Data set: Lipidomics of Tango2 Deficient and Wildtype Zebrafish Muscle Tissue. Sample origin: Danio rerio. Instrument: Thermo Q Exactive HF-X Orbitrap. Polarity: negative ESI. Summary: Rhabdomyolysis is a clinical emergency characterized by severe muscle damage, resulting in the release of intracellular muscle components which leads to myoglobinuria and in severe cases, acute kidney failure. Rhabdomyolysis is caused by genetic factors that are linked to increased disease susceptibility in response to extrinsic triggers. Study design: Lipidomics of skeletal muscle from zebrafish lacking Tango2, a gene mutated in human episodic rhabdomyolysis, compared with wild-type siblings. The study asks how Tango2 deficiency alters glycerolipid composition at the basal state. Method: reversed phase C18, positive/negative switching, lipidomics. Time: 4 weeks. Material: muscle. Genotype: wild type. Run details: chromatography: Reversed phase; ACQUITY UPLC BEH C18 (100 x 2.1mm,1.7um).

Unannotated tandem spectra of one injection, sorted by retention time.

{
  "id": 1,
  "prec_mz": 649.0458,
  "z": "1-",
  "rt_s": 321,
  "ms2": [[649.046, 999], [435.023, 218], [219.115, 72], [629.039, 35], [367.023, 30], [580.053, 27], [213.015, 24], [347.013, 23], [387.025, 20], [327.004, 18], [282.224, 16], [108.843, 13]]
}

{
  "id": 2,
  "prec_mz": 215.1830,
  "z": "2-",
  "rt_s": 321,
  "ms2": [[125.872, 999], [157.863, 270], [194.988, 131], [182.860, 101], [166.992, 78], [126.881, 67], [219.122, 55], [122.893, 47], [170.870, 37], [153.128, 32], [219.096, 31], [195.006, 29], [197.119, 26], [128.995, 25], [186.898, 24]]
}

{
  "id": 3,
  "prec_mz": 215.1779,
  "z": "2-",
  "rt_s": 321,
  "ms2": [[125.873, 999], [157.863, 319], [194.987, 147], [182.860, 104], [166.992, 96], [126.880, 78], [219.101, 55], [195.007, 45], [170.871, 44], [122.894, 38], [128.996, 35], [197.119, 34], [186.898, 30], [116.995, 27], [159.041, 25], [60.575, 24], [153.129, 21], [175.001, 20]]
}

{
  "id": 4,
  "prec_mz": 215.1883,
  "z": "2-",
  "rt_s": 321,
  "ms2": [[125.872, 999], [157.863, 262], [194.988, 146], [166.993, 96], [182.859, 72], [122.894, 62], [219.104, 62], [126.880, 61], [128.995, 42], [170.870, 42], [195.007, 41], [197.119, 36], [153.128, 32], [159.042, 31], [116.996, 26], [60.572, 22], [186.898, 20]]
}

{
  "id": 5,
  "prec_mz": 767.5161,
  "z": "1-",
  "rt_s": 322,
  "ms2": [[253.217, 999], [767.514, 429], [513.288, 122], [665.839, 55]]
}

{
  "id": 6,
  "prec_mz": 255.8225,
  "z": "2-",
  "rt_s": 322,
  "ms2": [[219.845, 999]]
}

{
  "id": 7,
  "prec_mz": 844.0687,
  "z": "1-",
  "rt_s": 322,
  "ms2": [[60.925, 999], [329.249, 822], [702.427, 484], [389.735, 415], [776.871, 414], [141.853, 379], [327.235, 371], [357.023, 326], [227.784, 320], [71.884, 291]]
}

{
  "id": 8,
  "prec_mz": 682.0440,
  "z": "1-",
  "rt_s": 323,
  "ms2": [[453.034, 999], [682.043, 571], [213.015, 450], [143.011, 206], [60.924, 135], [650.053, 112], [239.012, 74], [229.012, 71], [158.047, 55], [509.345, 54], [177.084, 48], [430.493, 46]]
}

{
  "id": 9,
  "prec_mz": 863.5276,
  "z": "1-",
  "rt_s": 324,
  "ms2": [[213.014, 999], [557.156, 386], [400.694, 373], [60.983, 371]]
}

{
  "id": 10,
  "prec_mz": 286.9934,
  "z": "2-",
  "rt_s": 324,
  "ms2": [[286.992, 999], [266.983, 279], [219.005, 132], [246.998, 104], [226.992, 60], [236.995, 45], [216.988, 42], [60.578, 33], [301.660, 29], [111.184, 28], [238.991, 28], [86.164, 27], [178.991, 26], [106.850, 24], [63.545, 24], [91.603, 24], [65.766, 24], [179.438, 24], [62.497, 22], [56.097, 22]]
}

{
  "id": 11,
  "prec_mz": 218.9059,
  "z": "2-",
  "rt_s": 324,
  "ms2": [[160.842, 999], [174.990, 480], [178.993, 316], [199.000, 268], [201.835, 267], [198.981, 253], [129.867, 212], [170.987, 209], [175.037, 148], [201.880, 133], [190.994, 126], [184.877, 113], [202.888, 111], [127.869, 109], [61.987, 74], [128.870, 73], [172.883, 70], [135.024, 69], [60.575, 67], [166.866, 64], [161.857, 63], [159.860, 61], [224.763, 59], [154.992, 56], [179.010, 55]]
}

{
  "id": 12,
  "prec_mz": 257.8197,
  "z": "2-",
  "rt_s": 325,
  "ms2": [[221.842, 999], [219.845, 478], [215.936, 24], [257.818, 22]]
}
